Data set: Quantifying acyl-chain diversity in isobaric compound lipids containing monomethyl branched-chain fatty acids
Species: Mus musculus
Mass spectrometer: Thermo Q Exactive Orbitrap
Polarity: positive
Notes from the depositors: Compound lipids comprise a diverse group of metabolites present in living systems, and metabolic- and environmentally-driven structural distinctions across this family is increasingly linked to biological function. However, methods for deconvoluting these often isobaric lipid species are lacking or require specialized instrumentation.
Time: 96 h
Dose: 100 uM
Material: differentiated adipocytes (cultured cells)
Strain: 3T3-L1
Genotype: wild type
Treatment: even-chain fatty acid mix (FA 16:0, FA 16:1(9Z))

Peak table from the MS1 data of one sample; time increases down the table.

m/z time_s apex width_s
820.7377 789 7.6e5 1
848.7689 789 6.8e5 1
822.7528 789 6.7e5 1
850.7839 789 4.5e5 1
846.7535 789 3.7e5 1
818.7225 789 3.2e5 1
820.7374 793 1.9e6 1
822.7521 793 1.7e6 1
848.7683 793 1.7e6 1
850.7833 793 1.1e6 1
846.7532 793 9.1e5 1
818.7223 793 8.0e5 1
876.7994 793 6.8e5 1
794.7213 793 5.3e5 1
874.7846 793 4.4e5 1
792.7060 793 4.4e5 1
820.7375 796 1.6e6 1
822.7525 796 1.3e6 1
848.7685 796 1.3e6 1
850.7833 796 8.8e5 1
846.7536 796 7.4e5 1
694.4644 796 7.0e5 13
818.7226 796 6.9e5 1
794.7217 796 4.6e5 1
876.7997 796 4.6e5 1
792.7064 796 4.5e5 1
874.7846 796 3.7e5 1
431.3835 800 9.7e5 21
848.7689 807 4.5e5 1
820.7377 807 4.3e5 1
822.7525 807 3.9e5 1
850.7834 807 3.7e5 1
820.7374 812 8.9e5 1
822.7524 812 8.8e5 1
848.7684 812 8.8e5 1
850.7834 812 6.6e5 1
846.7533 812 4.2e5 1
876.7994 812 3.9e5 1
228.1954 812 3.8e5 21
818.7220 812 3.5e5 1
820.7371 815 1.1e6 1
848.7681 815 1.1e6 1
822.7522 815 1.0e6 1
850.7830 815 9.0e5 1
846.7530 815 5.4e5 1
876.7994 815 4.6e5 1
818.7220 815 3.7e5 1
820.7370 817 2.7e6 1
822.7518 817 2.5e6 1
848.7679 817 2.5e6 1
850.7826 817 1.7e6 1
846.7530 817 1.2e6 1
876.7991 817 1.0e6 1
818.7220 817 1.0e6 1
794.7211 817 7.4e5 1
874.7841 817 6.7e5 1
792.7059 817 5.9e5 2
878.8131 817 5.4e5 1
834.7525 817 3.5e5 2
836.7680 817 3.5e5 2
408.3096 820 4.3e5 68
848.7690 824 7.6e5 3
820.7374 824 6.5e5 1
822.7525 824 6.1e5 1
850.7837 824 5.4e5 3
846.7537 824 3.7e5 3
876.8000 824 3.4e5 4
539.3481 827 3.2e5 14
820.7373 827 1.5e6 1
848.7686 827 1.5e6 1
822.7525 827 1.4e6 1
850.7837 827 9.9e5 1
846.7536 827 6.9e5 1
876.7993 827 6.7e5 1
818.7221 827 6.4e5 1
794.7213 827 4.6e5 1
825.6929 827 4.2e5 1
827.7076 827 3.8e5 1
874.7846 827 3.8e5 1
792.7065 827 3.4e5 1
236.0831 828 5.7e5 22
820.7372 830 2.1e6 1
848.7686 830 2.1e6 1
822.7521 830 2.0e6 1
850.7834 830 1.5e6 1
406.2521 830 1.4e6 280
846.7531 830 1.0e6 1
876.7995 830 8.5e5 2
818.7219 830 7.6e5 2
874.7843 830 6.5e5 1
794.7211 830 5.8e5 1
792.7058 830 5.4e5 1
363.2520 830 5.3e5 130
825.6927 830 5.1e5 2
827.7078 830 4.6e5 2
853.7235 830 3.3e5 2
836.7679 830 3.3e5 2
565.3635 831 4.5e5 16
820.7374 837 1.1e6 1
848.7684 837 1.1e6 1
